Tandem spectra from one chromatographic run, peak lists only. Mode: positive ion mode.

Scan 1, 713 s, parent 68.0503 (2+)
M/Z abundance
54.118 0.006
58.927 0.006
68.050 1.000
72.230 0.006
75.340 0.006
78.633 0.006
78.669 0.007

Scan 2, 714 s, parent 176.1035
M/Z abundance
60.056 0.041
70.030 0.017
70.066 0.065
70.124 0.014
70.685 0.016
71.050 0.184
73.076 0.020
74.025 0.128
76.217 0.015
79.571 0.020
79.599 0.017
83.104 0.016
83.145 0.021
86.966 0.014
86.972 0.015
88.040 0.334
88.076 0.022
91.063 0.014
95.449 0.014
112.039 0.021
116.035 0.099
117.055 0.018
130.050 0.050
130.098 0.333
134.045 0.419
134.081 0.067
158.045 0.101
176.103 1.000

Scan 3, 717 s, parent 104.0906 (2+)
M/Z abundance
68.050 0.025
69.034 0.309
86.061 0.267
87.045 1.000

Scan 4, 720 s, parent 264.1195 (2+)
M/Z abundance
73.029 0.019
90.056 0.157
132.077 0.563
264.119 1.000

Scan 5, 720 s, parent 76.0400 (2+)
M/Z abundance
57.843 0.032
58.066 0.059
58.935 0.035
68.906 0.033
71.034 0.032
71.846 0.042
71.917 0.034
76.040 1.000
77.939 0.053
78.117 0.039
78.125 0.039
78.202 0.035
78.345 0.035
81.705 0.041
81.765 0.045
81.846 0.043
85.427 0.045
85.469 0.042
85.475 0.041
87.203 0.040

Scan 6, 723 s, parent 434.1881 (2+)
M/Z abundance
58.066 0.015
70.066 0.028
72.082 0.083
74.007 0.029
76.022 0.016
78.433 0.010
81.958 0.008
84.082 0.046
85.726 0.008
99.056 0.029
107.994 0.023
110.097 0.007
112.040 0.025
112.112 0.017
127.087 0.063
169.097 0.065
201.069 0.041
235.058 0.008
257.197 0.014
266.100 0.012
304.113 0.015
306.131 0.014
323.156 0.063
374.167 0.018
375.152 0.013
392.178 0.029
416.180 0.042
434.189 1.000

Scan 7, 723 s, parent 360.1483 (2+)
M/Z abundance
55.019 0.041
57.035 0.057
61.029 0.047
69.034 0.149
73.030 0.022
81.034 0.054
85.029 0.875
91.040 0.044
97.029 0.194
99.045 0.042
100.077 0.048
109.029 0.054
127.039 0.360
145.050 1.000
163.060 0.387
180.087 0.052
271.082 0.021
289.091 0.083
325.113 0.674
360.150 0.082

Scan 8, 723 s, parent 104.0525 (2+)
M/Z abundance
68.050 0.025
69.034 0.268
86.061 0.266
87.045 1.000

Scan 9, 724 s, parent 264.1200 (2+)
M/Z abundance
73.029 0.033
90.056 0.161
132.077 0.666
264.119 1.000

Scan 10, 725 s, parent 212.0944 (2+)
M/Z abundance
58.066 0.063
59.050 0.010
70.066 0.005
72.082 0.047
88.076 0.048
90.092 0.032
123.011 0.036
168.069 0.008
212.095 1.000

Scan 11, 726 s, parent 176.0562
M/Z abundance
55.019 0.048
70.066 0.493
71.678 0.037
73.029 0.058
74.025 0.095
76.040 0.305
78.027 0.035
78.046 0.038
81.550 0.042
84.045 0.411
85.301 0.039
88.040 0.206
93.617 0.038
98.235 0.035
101.024 0.349
112.040 0.679
113.071 0.312
114.056 0.051
115.087 0.099
116.035 0.035
116.071 0.051
130.050 0.187
130.098 0.107
131.642 0.034
134.045 0.238
140.034 0.234
158.045 0.492
159.077 1.000

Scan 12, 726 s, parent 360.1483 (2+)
M/Z abundance
57.034 0.051
61.029 0.054
69.034 0.176
73.029 0.044
81.034 0.036
85.029 0.945
91.039 0.022
97.029 0.181
100.076 0.035
109.029 0.046
127.039 0.334
145.050 1.000
163.060 0.401
180.087 0.049
271.081 0.037
289.091 0.071
325.113 0.606
360.150 0.067

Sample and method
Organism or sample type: Homo sapiens
Mass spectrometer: Thermo Q Exactive HF hybrid Orbitrap
This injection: time: infancy; material: feces; clinical group: not peanut allergic (tolerant); chromatography: HILIC; SeQuant ZIC-pHILIC (150 x 2.1 mm,5um); allergic infant: Tolerant infant
Project: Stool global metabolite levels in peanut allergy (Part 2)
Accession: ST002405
